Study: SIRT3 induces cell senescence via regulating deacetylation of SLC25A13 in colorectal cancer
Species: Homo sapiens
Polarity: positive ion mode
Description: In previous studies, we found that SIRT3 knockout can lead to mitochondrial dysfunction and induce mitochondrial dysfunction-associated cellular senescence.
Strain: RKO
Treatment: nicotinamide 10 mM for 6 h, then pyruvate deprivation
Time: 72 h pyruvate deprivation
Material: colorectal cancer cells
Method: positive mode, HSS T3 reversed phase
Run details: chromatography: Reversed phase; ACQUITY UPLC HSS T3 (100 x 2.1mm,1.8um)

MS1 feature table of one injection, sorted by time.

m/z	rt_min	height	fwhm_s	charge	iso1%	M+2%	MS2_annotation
122.096	11.57	6.0e6	39	-	-	-	C8H12N+
431.204	11.59	6.9e6	4	1	26	-	C24H31O7+
376.257	11.62	2.0e8	4	1	22	3
393.284	11.62	9.7e7	5	1	23	3
421.315	11.62	8.1e7	5	1	23	3
398.239	11.62	6.1e7	5	1	22	3
773.489	11.62	1.4e7	4	1	44	12
500.275	11.62	8.3e6	5	1	27	-	LPE 20:5, C25H42NO7P [M+H]+
768.534	11.62	7.9e6	4	1	43	14
84.081	11.63	3.4e7	48	-	-	-	C5H10N+
357.298	11.63	1.3e7	13	1	21	-	C21H41O4+
468.306	11.64	1.7e8	5	1	24	4
452.275	11.64	3.2e7	6	1	24	-	LPE 16:1, C21H42NO7P [M+H]+
540.423	11.64	1.8e7	4	1	38	7
490.288	11.64	5.9e6	5	1	25	-	LPC 14:0, C22H46NO7P [M+Na]+
415.209	11.66	2.6e8	4	1	26	4
432.236	11.66	6.1e7	4	1	28	5
846.437	11.66	8.2e6	4	1	56	-
281.137	11.66	7.7e6	4	1	17	-	C15H21O5+
135.080	11.66	7.3e6	5	-	-	-	C9H11O+
460.267	11.67	4.4e7	5	1	28	6
437.191	11.67	4.4e7	4	1	26	4
453.165	11.67	1.1e7	4	1	26	-
851.393	11.67	7.8e6	4	1	50	-
482.358	11.69	6.6e6	16	1	27	6	LPC O-16:0, C24H52NO6P [M+H]+
215.157	11.72	3.1e7	4	1	13	5
238.034	11.72	6.4e6	5	1	11	10
518.322	11.75	6.0e6	11	1	32	-	LPC 18:3, C26H48NO7P [M+H]+
124.087	11.76	6.4e6	43	-	-	-
452.275	11.78	1.4e8	5	1	23	4	LPE 16:1, C21H42NO7P [M+H]+
410.264	11.79	6.2e6	5	1	21	-	C19H41NO6P+
110.020	11.81	7.0e7	5	-	-	-
98.512	11.81	1.2e7	5	-	-	-
182.984	11.81	8.6e6	4	-	-	-
89.507	11.81	5.9e6	5	-	-	-
110.522	11.81	5.8e6	5	-	-	-
274.624	11.84	7.2e6	6	2	33	-
147.091	11.85	2.2e7	11	-	-	-	C9H11N2+
494.322	11.87	3.5e8	6	1	27	4
516.304	11.88	1.9e7	6	1	28	2
84.081	11.91	2.9e7	7	-	-	-	C5H10N+
243.254	11.91	7.5e6	6	2	39	-
526.290	11.93	3.5e7	5	1	30	-	LPE 22:6, C27H44NO7P [M+H]+
480.342	11.93	6.4e6	19	1	24	-
502.290	11.99	6.0e7	5	1	28	5
520.337	12.00	1.6e7	7	1	30	-	LPC 18:2, C26H50NO7P [M+H]+
124.087	12.00	1.2e7	11	-	-	-
528.306	12.00	1.0e7	4	1	31	-	LPE 22:5, C27H46NO7P [M+H]+
478.291	12.02	3.1e7	5	1	24	-
568.454	12.02	1.0e7	4	1	37	-
568.337	12.02	1.0e7	5	1	30	7	LPC 22:6, C30H50NO7P [M+H]+
174.127	12.06	1.4e7	4	1	12	-
544.337	12.11	1.1e7	7	1	31	6	LPC 20:4, C28H50NO7P [M+H]+
482.322	12.12	4.4e7	11	1	25	5
528.306	12.12	1.2e7	4	1	30	-	LPE 22:5, C27H46NO7P [M+H]+
288.198	12.14	1.9e7	5	1	14	4
762.587	12.14	8.5e6	37	-	-	-
466.291	12.15	1.3e7	5	1	22	-
280.262	12.15	1.1e7	6	1	19	-
504.306	12.15	9.2e6	5	-	-	-
112.018	12.15	7.5e6	13	-	-	-
89.507	12.15	5.6e6	19	-	-	-
369.350	12.16	5.8e7	19	1	29	4	C27H45+
520.337	12.16	4.2e7	7	1	29	-	LPC 18:2, C26H50NO7P [M+H]+
111.020	12.16	1.9e7	15	-	-	-
784.581	12.16	1.3e7	36	1	52	-
706.534	12.16	1.1e7	48	1	39	-	PC 30:0, C38H76NO8P [M+H]+
272.199	12.16	7.8e6	3	1	17	-	C18H26NO+
794.600	12.16	5.7e6	37	1	47	-	PC O-38:5, C46H84NO7P [M+H]+
732.550	12.18	7.0e7	48	1	43	23
760.581	12.18	6.6e7	36	1	46	-	PC 34:1, C42H82NO8P [M+H]+
758.565	12.18	5.0e7	48	1	45	-	PC 34:2, C42H80NO8P [M+H]+
200.200	12.18	3.1e7	4	1	13	-
718.570	12.18	1.7e7	36	1	47	16	PC O-32:1, C40H80NO7P [M+H]+
724.523	12.18	7.8e6	21	1	49	-
136.111	12.18	6.3e6	18	-	-	-	C9H14N+
836.539	12.18	5.6e6	17	1	48	16	PS 40:6, C46H78NO10P [M+H]+
454.290	12.19	2.4e7	5	1	26	3	LPE 16:0, C21H44NO7P [M+H]+
746.565	12.19	1.0e7	36	1	43	12
148.086	12.19	1.0e7	8	-	-	-
744.549	12.19	8.7e6	21	-	-	-
424.280	12.19	6.1e6	5	1	16	-
437.372	12.21	6.9e6	4	1	32	-
787.600	12.22	1.2e7	43	-	-	-
750.538	12.25	6.2e6	21	1	49	-
786.596	12.27	2.5e7	30	-	-	-	PC 36:2, C44H84NO8P [M+H]+
504.306	12.27	1.6e7	5	1	28	4	LPE 20:3, C25H46NO7P [M+H]+
147.091	12.29	1.1e8	53	1	10	-	C9H11N2+
228.195	12.29	1.2e7	6	1	15	-	C13H26NO2+
148.086	12.29	1.1e7	24	-	-	-
226.179	12.29	6.3e6	5	1	11	-
244.190	12.29	6.2e6	6	1	15	-	C13H26NO3+
334.309	12.34	3.1e7	11	1	25	3
214.215	12.34	9.2e6	4	-	-	-
282.278	12.34	9.1e6	9	-	-	-
136.112	12.34	8.0e6	15	-	-	-	C9H14N+
508.337	12.37	8.6e6	20	-	-	-
454.291	12.38	5.6e7	7	1	24	4	LPE 16:0, C21H44NO7P [M+H]+
298.273	12.41	1.4e7	5	1	18	2	C18H36NO2+
421.230	12.41	1.2e7	4	1	20	-
